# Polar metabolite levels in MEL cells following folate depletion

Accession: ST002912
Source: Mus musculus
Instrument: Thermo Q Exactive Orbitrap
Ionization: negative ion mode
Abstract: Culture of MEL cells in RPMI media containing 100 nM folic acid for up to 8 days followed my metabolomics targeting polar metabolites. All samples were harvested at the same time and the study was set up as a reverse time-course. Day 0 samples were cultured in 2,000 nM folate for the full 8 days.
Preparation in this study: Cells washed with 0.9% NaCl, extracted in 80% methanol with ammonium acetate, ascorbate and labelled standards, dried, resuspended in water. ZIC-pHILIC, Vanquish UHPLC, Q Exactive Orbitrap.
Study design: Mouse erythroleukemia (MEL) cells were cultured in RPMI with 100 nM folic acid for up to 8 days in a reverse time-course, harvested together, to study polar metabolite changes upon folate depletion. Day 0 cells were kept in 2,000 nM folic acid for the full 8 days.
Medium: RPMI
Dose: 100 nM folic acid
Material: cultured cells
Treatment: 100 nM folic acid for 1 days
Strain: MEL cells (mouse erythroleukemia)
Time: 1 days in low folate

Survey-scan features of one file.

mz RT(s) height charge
145.099 826 1.0e5 -
208.935 826 7.0e4 -
162.961 826 3.6e4 -
257.925 827 2.9e4 -
127.004 829 1.5e5 -
123.902 830 1.8e5 -
209.010 832 6.8e4 -
210.932 832 3.2e4 -
301.032 832 2.5e4 -
125.900 833 6.6e4 -
204.914 833 6.0e4 -
276.933 833 4.8e4 -
516.968 833 4.3e4 -
180.959 833 3.6e4 -
294.905 833 2.5e4 -
320.897 835 4.7e4 -
138.942 835 4.2e4 -
136.965 835 2.3e4 -
110.025 838 2.7e5 -
188.940 838 1.2e5 -
244.906 838 3.4e4 -
538.937 838 2.5e4 -
222.916 839 6.9e4 -
114.936 839 2.6e4 -
288.476 841 2.8e4 -
555.992 841 2.7e4 -
139.027 841 2.4e4 -
125.900 842 4.8e4 -
235.171 842 2.7e4 -
90.972 848 3.9e5 -
289.021 848 3.9e5 1
254.016 848 3.4e5 1
235.954 848 3.0e5 -
125.900 848 5.9e4 -
94.978 848 3.2e4 -
237.951 848 3.1e4 -
236.954 850 3.0e4 -
309.173 850 2.8e4 -
301.052 851 7.2e4 -
95.980 853 2.2e5 -
114.936 853 2.9e4 -
163.062 853 2.9e4 -
174.963 854 3.3e4 -
117.056 854 3.0e4 -
317.026 854 2.8e4 -
235.079 856 1.6e5 -
190.036 856 4.9e4 -
271.082 856 4.0e4 -
253.078 856 4.0e4 -
177.041 856 2.7e4 -
90.972 857 3.8e5 -
116.960 857 1.6e5 -
232.925 857 1.5e5 -
391.181 857 1.0e5 1
208.986 857 3.3e4 -
293.064 857 3.1e4 -
251.053 857 3.1e4 -
173.083 857 2.5e4 -
391.169 857 2.3e4 -
105.020 858 2.3e5 -
154.948 858 1.9e5 -
96.978 858 1.6e5 -
236.005 858 1.1e5 -
251.095 858 5.7e4 -
125.901 858 5.0e4 -
279.070 858 4.3e4 -
188.021 858 3.4e4 -
385.164 858 3.2e4 -
211.098 858 2.8e4 -
179.057 858 2.6e4 -
277.983 858 2.6e4 -
347.217 860 3.6e5 1
174.102 860 2.1e5 -
521.329 860 1.9e5 1
178.060 860 9.9e4 -
556.976 860 9.1e4 -
258.083 860 8.2e4 -
213.085 860 7.7e4 -
257.087 860 6.5e4 -
182.110 860 6.2e4 -
357.226 860 5.5e4 -
407.050 860 2.8e4 -
475.164 860 2.5e4 -
169.088 860 2.5e4 -
209.082 860 2.4e4 -
138.056 860 2.3e4 -
111.009 861 3.8e5 -
117.020 861 3.4e5 1
110.025 861 3.0e5 -
288.968 861 1.2e5 2
138.094 861 9.2e4 -
294.180 861 8.6e4 1
211.061 861 7.7e4 -
251.016 861 5.7e4 -
578.944 861 5.2e4 1
93.035 861 2.9e4 -
373.067 861 2.8e4 -
237.078 861 2.8e4 -
695.445 861 2.8e4 -
385.175 861 2.8e4 -
170.083 861 2.4e4 -
187.062 861 2.4e4 -
407.146 861 2.4e4 -
112.004 861 2.2e4 -
156.078 863 1.8e5 -
229.063 863 1.4e5 -
379.208 863 8.3e4 -
134.048 863 5.8e4 -
531.337 863 3.5e4 -
221.155 863 2.7e4 -
95.980 864 2.3e5 -
505.979 864 6.1e4 -
565.296 864 5.7e4 -
295.035 864 4.6e4 -
325.167 864 2.8e4 -
485.028 864 2.8e4 -
543.312 864 2.6e4 -
154.063 864 2.5e4 -
293.177 866 4.1e5 -
135.030 866 2.6e5 -
96.978 866 1.7e5 -
173.958 866 1.5e5 -
205.095 866 6.3e4 -
169.099 866 6.3e4 -
239.141 866 4.6e4 -
127.999 866 3.6e4 -
173.046 866 3.5e4 -
175.017 866 3.4e4 -
435.171 866 2.5e4 -
432.900 866 2.4e4 -
111.009 867 3.7e5 -
537.980 867 4.9e4 -
252.487 867 4.3e4 -
233.925 867 2.8e4 -
235.122 867 2.8e4 -
231.063 867 2.6e4 -
245.088 867 2.2e4 -
174.955 869 1.1e5 -
126.020 869 3.0e4 -
117.020 870 3.3e5 -
279.471 870 3.9e4 -
310.903 870 3.3e4 -
94.978 870 3.2e4 -
132.031 870 2.9e4 -
335.027 872 3.2e4 -
277.145 872 2.5e4 -
164.036 873 2.8e4 -
559.950 873 2.5e4 -
347.027 875 5.2e4 -
175.018 875 2.8e4 -
313.932 878 1.3e5 -
505.990 878 2.7e4 -
281.152 878 2.6e4 -
314.932 879 2.3e4 -
101.025 882 3.7e5 -
110.025 884 2.6e5 -
134.048 885 5.7e4 -
101.025 887 3.4e5 -
116.929 887 2.8e5 -
95.980 887 2.0e5 -
94.993 894 3.3e5 -
125.900 894 3.5e4 -
116.929 897 4.1e5 -
95.980 899 2.0e5 -
273.884 899 5.1e4 -
320.897 900 5.1e4 -
194.941 905 3.3e4 -
111.009 906 3.2e5 -
112.938 906 8.2e4 -
95.980 909 2.0e5 -
125.900 909 2.9e4 -
351.059 912 2.5e4 -
90.972 915 3.9e5 -
110.025 915 2.6e5 -
125.900 917 3.0e4 -
94.993 920 3.7e5 -
122.968 920 1.6e5 -
298.915 920 6.3e4 -
111.009 924 3.1e5 -
110.025 924 2.8e5 -
134.048 926 5.9e4 -
238.893 927 6.4e4 -
90.972 929 3.6e5 -
94.993 930 3.8e5 -
110.025 932 2.6e5 -
318.859 932 4.8e4 -
99.020 933 2.7e4 -
125.900 935 3.2e4 -
96.978 941 1.1e5 -
94.993 942 3.8e5 -
96.970 944 3.8e5 -
134.048 944 4.8e4 -
110.025 945 3.0e5 -
117.020 945 3.0e5 -
90.972 947 3.6e5 -
96.978 947 1.3e5 -
105.020 951 2.3e5 1
99.009 951 2.0e5 -
98.967 951 1.3e5 -
134.047 953 4.6e4 -
